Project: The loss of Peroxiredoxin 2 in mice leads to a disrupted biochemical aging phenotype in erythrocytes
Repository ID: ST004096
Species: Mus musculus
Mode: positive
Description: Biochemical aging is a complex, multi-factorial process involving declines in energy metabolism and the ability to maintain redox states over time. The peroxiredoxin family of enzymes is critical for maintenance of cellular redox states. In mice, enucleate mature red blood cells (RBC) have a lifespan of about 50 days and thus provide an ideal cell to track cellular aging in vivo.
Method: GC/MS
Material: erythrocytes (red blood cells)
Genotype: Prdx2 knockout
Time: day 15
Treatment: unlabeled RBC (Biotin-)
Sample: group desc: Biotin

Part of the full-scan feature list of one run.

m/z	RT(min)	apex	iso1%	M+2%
151.2	4.13	8.3e4	-	-
190.4	4.15	6.4e4	-	-
191.3	4.15	1.1e5	-	-
295.1	4.15	1.1e5	-	-
169.8	4.15	9.1e4	-	-
206.3	4.15	1.4e5	-	-
170.2	4.15	7.4e4	-	-
120.0	4.16	1.6e5	-	-
204.9	4.16	6.2e4	-	-
85.0	4.18	7.1e4	-	-
120.2	4.19	7.4e4	-	-
318.2	4.19	8.2e4	-	-
146.4	4.20	1.5e5	-	-
225.2	4.20	1.5e5	-	-
318.0	4.20	1.3e5	-	-
189.2	4.20	7.3e4	-	-
132.8	4.20	6.3e4	-	-
100.2	4.21	8.7e4	-	-
85.1	4.21	7.1e4	-	-
58.2	4.22	1.7e5	-	-
131.0	4.22	1.0e5	-	-
115.1	4.22	9.8e4	-	-
70.0	4.22	9.6e4	-	-
174.2	4.22	6.9e4	-	-
79.0	4.22	6.7e4	-	-
57.1	4.22	6.6e4	-	-
99.8	4.23	7.2e4	-	-
68.7	4.23	8.8e4	-	-
71.1	4.23	8.7e4	-	-
206.4	4.24	1.6e5	-	-
151.2	4.24	7.8e4	-	-
205.2	4.25	7.0e4	-	-
170.1	4.25	7.2e4	-	-
66.0	4.27	6.3e4	-	-
96.0	4.29	1.0e5	-	-
57.1	4.30	2.2e5	-	-
84.1	4.30	8.5e4	-	-
97.0	4.30	6.3e4	-	-
116.1	4.30	7.7e4	-	-
58.9	4.30	7.0e4	-	-
209.1	4.31	1.3e5	14	-
206.3	4.31	1.2e5	-	-
295.4	4.31	7.0e4	-	-
294.9	4.32	7.0e4	-	-
63.1	4.33	6.4e4	-	-
96.2	4.33	6.9e4	-	-
177.0	4.33	6.3e4	-	-
56.1	4.34	2.3e5	-	-
86.2	4.34	1.9e5	-	-
187.7	4.34	1.5e5	-	-
128.2	4.34	7.0e4	-	-
169.8	4.34	7.3e4	-	-
267.2	4.34	6.3e4	-	-
173.5	4.35	9.5e4	-	-
79.2	4.35	6.8e4	-	-
221.1	4.36	1.6e5	-	-
151.1	4.36	9.3e4	-	-
70.1	4.36	2.6e5	-	-
220.2	4.36	2.5e5	-	-
103.0	4.36	2.0e5	12	-
203.2	4.36	1.9e5	-	-
60.1	4.36	1.8e5	-	-
88.9	4.36	1.7e5	-	-
114.3	4.36	1.7e5	-	-
51.1	4.36	1.3e5	-	-
53.0	4.36	1.1e5	-	-
105.0	4.36	9.8e4	-	-
217.4	4.36	9.7e4	-	-
85.1	4.36	7.3e4	-	-
94.9	4.36	6.1e4	-	-
113.7	4.37	8.5e4	-	-
99.2	4.37	7.0e4	-	-
143.0	4.37	7.0e4	-	-
186.7	4.37	6.9e4	-	-
112.9	4.37	6.7e4	-	-
282.2	4.37	6.1e4	-	-
170.2	4.39	7.0e4	-	-
281.3	4.40	1.2e5	-	-
76.3	4.41	1.2e5	-	-
78.3	4.41	6.2e4	-	-
169.8	4.42	6.2e4	-	-
103.1	4.42	7.7e4	-	-
220.5	4.43	6.6e4	-	-
66.1	4.43	9.0e4	-	-
190.3	4.44	8.3e4	-	-
133.3	4.45	9.3e4	-	-
187.6	4.45	9.3e4	-	-
70.0	4.45	8.5e4	-	-
267.1	4.46	6.3e4	-	-
145.7	4.46	1.3e5	-	-
131.1	4.46	1.3e5	-	-
149.1	4.46	1.2e5	-	-
100.0	4.46	1.2e5	-	-
193.2	4.46	1.1e5	-	-
55.8	4.46	9.0e4	-	-
59.1	4.47	1.7e5	-	-
242.2	4.47	1.5e5	14	-
191.2	4.47	1.5e5	-	-
272.1	4.47	1.3e5	18	-
56.1	4.47	1.1e5	-	-
101.1	4.47	9.4e4	-	-
190.1	4.47	6.8e4	-	-
194.2	4.47	6.7e4	-	-
61.2	4.47	6.5e4	-	-
119.4	4.47	6.2e4	-	-
189.1	4.47	9.7e4	-	-
130.8	4.47	8.8e4	-	-
226.2	4.47	8.4e4	-	-
99.3	4.47	7.1e4	-	-
225.2	4.47	2.6e5	-	-
318.1	4.47	1.4e5	31	16
209.2	4.47	1.1e5	-	-
227.1	4.47	7.1e4	-	-
281.1	4.50	1.9e5	-	-
102.3	4.50	1.1e5	-	-
96.0	4.50	8.9e4	-	-
85.9	4.50	8.4e4	-	-
68.2	4.50	6.3e4	-	-
160.2	4.50	3.0e5	-	-
118.1	4.50	7.7e4	-	-
101.9	4.50	7.2e4	-	-
161.2	4.50	6.5e4	-	-
132.2	4.51	6.3e4	-	-
146.6	4.53	2.3e5	-	-
96.0	4.53	6.9e4	-	-
170.3	4.53	6.6e4	-	-
130.8	4.53	6.5e4	-	-
208.1	4.54	1.3e5	-	-
187.4	4.55	6.5e4	-	-
193.2	4.56	1.1e5	-	-
117.2	4.56	7.4e4	-	-
132.9	4.56	6.5e4	-	-
100.1	4.56	7.4e4	-	-
84.1	4.58	7.5e4	-	-
55.1	4.58	6.6e4	-	-
52.0	4.59	6.3e4	-	-
100.1	4.60	9.5e4	-	-
169.8	4.60	6.5e4	-	-
59.1	4.61	2.1e5	-	-
145.3	4.61	1.8e5	-	-
282.2	4.61	6.6e4	-	-
131.0	4.61	2.1e5	-	-
133.0	4.61	1.5e5	-	-
190.5	4.61	8.0e4	-	-
71.1	4.61	8.0e4	-	-
87.1	4.61	7.0e4	-	-
85.2	4.61	6.9e4	-	-
55.6	4.61	6.2e4	-	-
65.2	4.61	6.1e4	-	-
71.7	4.62	1.5e5	-	-
58.1	4.62	1.1e5	-	-
189.3	4.62	9.7e4	-	-
99.6	4.62	6.4e4	-	-
267.1	4.62	6.1e4	-	-
206.3	4.63	1.2e5	-	-
95.8	4.63	8.4e4	-	-
187.2	4.64	7.9e4	-	-
96.3	4.64	6.3e4	-	-
209.1	4.64	9.5e4	-	-
163.1	4.64	1.3e5	-	-
67.0	4.64	6.2e4	-	-
76.4	4.67	1.7e5	-	-
86.3	4.69	1.2e5	-	-
101.1	4.69	2.2e5	-	-
57.1	4.69	1.9e5	-	-
102.1	4.69	1.1e5	-	-
103.2	4.69	1.1e5	-	-
61.0	4.69	9.0e4	-	-
117.0	4.69	8.4e4	-	-
115.1	4.69	8.3e4	-	-
116.1	4.70	1.3e5	-	-
60.2	4.70	7.8e4	-	-
206.5	4.70	1.1e5	-	-
112.6	4.72	8.5e4	-	-
106.1	4.72	7.2e4	-	-
185.4	4.72	6.4e4	-	-
126.0	4.73	1.5e5	-	-
118.7	4.73	1.1e5	-	-
96.0	4.73	1.1e5	-	-
96.9	4.73	9.8e4	-	-
132.1	4.73	9.1e4	-	-
194.2	4.73	8.5e4	-	-
105.1	4.73	8.1e4	-	-
254.5	4.73	8.1e4	-	-
106.9	4.73	7.8e4	-	-
128.6	4.73	7.3e4	-	-
240.9	4.73	7.2e4	-	-
149.1	4.73	2.7e5	15	-
99.0	4.73	2.3e5	-	-
83.2	4.73	2.3e5	-	-
270.2	4.73	2.2e5	11	21
68.2	4.73	1.8e5	-	-
107.2	4.73	1.7e5	-	-
119.3	4.73	1.5e5	-	-
97.2	4.73	1.5e5	-	-
196.1	4.73	1.3e5	-	-
81.0	4.73	1.3e5	-	-
53.0	4.73	1.2e5	-	-
104.1	4.73	1.2e5	-	-
50.4	4.73	1.2e5	-	-
82.1	4.73	1.2e5	-	-
195.2	4.73	9.1e4	-	-
193.2	4.73	8.9e4	-	-
62.1	4.73	8.8e4	-	-
67.0	4.73	7.6e4	-	-
169.2	4.73	7.6e4	-	-
89.3	4.73	7.4e4	-	-
51.1	4.73	7.2e4	-	-
90.0	4.73	6.5e4	-	-
64.0	4.73	6.2e4	-	-
135.1	4.74	6.9e4	-	-
146.4	4.75	2.9e5	-	-
114.0	4.75	1.7e5	-	-
145.3	4.75	1.7e5	-	-
191.2	4.75	1.3e5	-	-
103.1	4.75	1.2e5	-	-
102.2	4.75	8.0e4	-	-
144.3	4.75	7.4e4	-	-
114.6	4.75	1.9e5	-	-
130.9	4.75	1.7e5	-	-
189.3	4.75	1.5e5	-	-
66.1	4.75	1.3e5	-	-
94.4	4.75	1.0e5	-	-
101.2	4.75	9.9e4	-	-
132.6	4.75	7.8e4	-	-
101.8	4.75	7.2e4	-	-
133.1	4.76	1.7e5	-	-
218.2	4.76	1.1e5	-	-
66.4	4.76	9.0e4	-	-
93.0	4.76	6.5e4	-	-
169.4	4.77	1.5e5	-	-
163.1	4.77	7.4e4	-	-
68.1	4.77	2.3e5	-	-
171.2	4.77	9.5e4	-	-
187.3	4.77	8.2e4	-	-
96.1	4.78	2.6e5	-	-
95.2	4.78	6.5e4	-	-
95.7	4.79	8.2e4	-	-
206.1	4.79	6.8e4	-	-
204.6	4.84	6.3e4	-	-
91.1	4.85	1.7e5	-	-
83.1	4.86	2.6e5	-	-
70.0	4.86	2.0e5	-	-
54.2	4.86	1.9e5	-	-
89.1	4.86	1.3e5	-	-
56.1	4.86	1.2e5	-	-
57.1	4.86	1.2e5	-	-
79.1	4.86	1.2e5	-	-
107.2	4.86	6.9e4	-	-
146.5	4.86	1.1e5	-	-
61.1	4.86	1.1e5	-	-
169.1	4.86	7.9e4	-	-
206.1	4.87	8.4e4	-	-
154.0	4.87	6.6e4	-	-
282.1	4.87	6.1e4	-	-
100.2	4.88	7.3e4	-	-
203.2	4.89	2.6e5	-	-
206.5	4.89	2.4e5	-	-
145.2	4.89	1.4e5	-	-
71.1	4.89	1.3e5	-	-
116.1	4.89	9.0e4	-	-
56.1	4.89	2.6e5	-	-
142.0	4.89	1.2e5	-	-
141.2	4.89	9.6e4	-	-
191.1	4.89	1.1e5	-	-
60.2	4.89	6.4e4	-	-
119.3	4.91	7.7e4	-	-
267.0	4.91	9.7e4	-	-
355.2	4.91	7.5e4	-	-
145.9	4.91	1.8e5	-	-
176.3	4.91	1.3e5	-	-
130.1	4.91	6.9e4	-	-
116.1	4.91	6.4e4	-	-
176.0	4.92	3.0e5	-	-
204.2	4.92	2.8e5	-	-
59.1	4.92	2.6e5	-	-
58.1	4.92	1.4e5	-	-
86.1	4.92	1.4e5	-	-
133.1	4.92	1.3e5	-	-
193.1	4.92	9.6e4	-	-
205.2	4.92	9.5e4	-	-
177.2	4.92	7.6e4	-	-
105.0	4.92	7.0e4	-	-
117.1	4.92	6.9e4	-	-
71.1	4.92	6.8e4	-	-
87.1	4.92	6.4e4	-	-
101.1	4.92	2.7e5	-	-
66.1	4.92	2.6e5	-	-
131.1	4.92	1.5e5	-	-
80.7	4.92	1.3e5	-	-
100.1	4.94	1.4e5	-	-
71.6	4.94	7.6e4	-	-
95.6	4.95	6.4e4	-	-
96.1	4.95	6.4e4	-	-
120.1	4.97	1.1e5	-	-
143.0	4.98	7.2e4	-	-
145.7	4.98	7.8e4	-	-
96.2	5.00	9.1e4	-	-
281.2	5.00	1.8e5	-	-
282.1	5.01	7.6e4	-	-
96.0	5.01	7.3e4	-	-
114.3	5.01	6.2e4	-	-
144.1	5.01	1.6e5	-	-
131.2	5.01	1.2e5	-	-
187.5	5.01	1.2e5	-	-
132.2	5.01	1.1e5	-	-
84.1	5.01	7.8e4	-	-
71.2	5.01	7.8e4	-	-
59.1	5.02	1.5e5	-	-
117.1	5.02	1.3e5	-	-
58.2	5.02	8.8e4	-	-
86.2	5.02	7.1e4	-	-
267.1	5.03	1.9e5	-	-
268.1	5.03	8.7e4	-	-
355.1	5.04	1.4e5	33	-
154.3	5.04	7.4e4	-	-
145.2	5.04	6.4e4	-	-
187.8	5.05	8.8e4	-	-
146.5	5.05	1.7e5	-	-
206.4	5.06	1.1e5	-	-
133.3	5.06	8.4e4	-	-
96.0	5.07	6.2e4	-	-
157.3	5.08	6.8e4	-	-
116.1	5.08	1.8e5	-	-
56.1	5.09	7.8e4	-	-
120.1	5.09	1.0e5	-	-
86.1	5.10	2.9e5	-	-
191.9	5.10	1.1e5	-	-
133.0	5.10	1.2e5	-	-
58.1	5.10	9.1e4	-	-
100.1	5.10	8.1e4	-	-
59.1	5.11	1.8e5	-	-
231.2	5.11	1.7e5	17	-
69.0	5.11	2.0e5	-	-
188.2	5.11	2.0e5	-	-
216.1	5.11	1.5e5	-	-
114.0	5.11	6.5e4	-	-
71.2	5.11	7.4e4	-	-
133.2	5.11	7.1e4	-	-
146.5	5.13	2.3e5	-	-
267.1	5.13	1.1e5	-	-
190.3	5.13	9.6e4	-	-
66.1	5.13	7.8e4	-	-
204.3	5.13	1.1e5	-	-
145.9	5.13	1.0e5	-	-
193.1	5.13	1.0e5	-	-
192.2	5.13	1.8e5	-	-
206.3	5.14	1.2e5	-	-
209.3	5.18	6.5e4	-	-
96.1	5.18	6.9e4	-	-
209.1	5.20	9.2e4	-	-
206.2	5.20	8.1e4	-	-
132.9	5.20	9.5e4	-	-
115.0	5.20	7.9e4	-	-
69.4	5.20	7.3e4	-	-
55.0	5.21	6.5e4	-	-
192.2	5.22	2.0e5	-	-
242.2	5.22	1.2e5	-	-
267.2	5.22	7.0e4	-	-
100.1	5.23	7.9e4	-	-
133.2	5.24	7.9e4	-	-
191.1	5.25	2.4e5	-	-
146.2	5.25	9.4e4	-	-
117.1	5.25	1.6e5	-	-
88.1	5.25	7.5e4	-	-
132.9	5.25	7.2e4	-	-
96.1	5.25	6.9e4	-	-
59.1	5.26	6.6e4	-	-
281.0	5.27	1.1e5	-	-
179.1	5.28	6.4e4	-	-
72.0	5.28	1.4e5	-	-
84.1	5.31	9.9e4	-	-
281.2	5.31	2.4e5	-	-
66.1	5.31	1.1e5	-	-
282.2	5.31	9.8e4	-	-
74.1	5.32	3.0e5	-	-
133.1	5.32	2.4e5	-	-
69.1	5.32	2.0e5	-	-
89.9	5.32	1.9e5	-	-
89.2	5.32	1.7e5	-	-
114.1	5.32	1.6e5	-	-
145.8	5.32	1.5e5	-	-
63.2	5.32	1.0e5	-	-
70.1	5.32	8.6e4	-	-
116.2	5.32	7.4e4	-	-
50.4	5.32	7.1e4	-	-
55.1	5.32	7.0e4	-	-
189.3	5.32	6.6e4	-	-
132.5	5.32	6.2e4	-	-
216.1	5.32	2.4e5	22	-
59.1	5.32	1.8e5	-	-
57.1	5.32	1.4e5	-	-
79.0	5.32	1.4e5	-	-
146.3	5.32	1.4e5	-	-
103.1	5.32	1.4e5	-	-
115.1	5.32	1.1e5	-	-
119.1	5.32	1.1e5	-	-
58.1	5.32	1.1e5	-	-
56.1	5.32	1.1e5	-	-
106.0	5.32	9.2e4	-	-
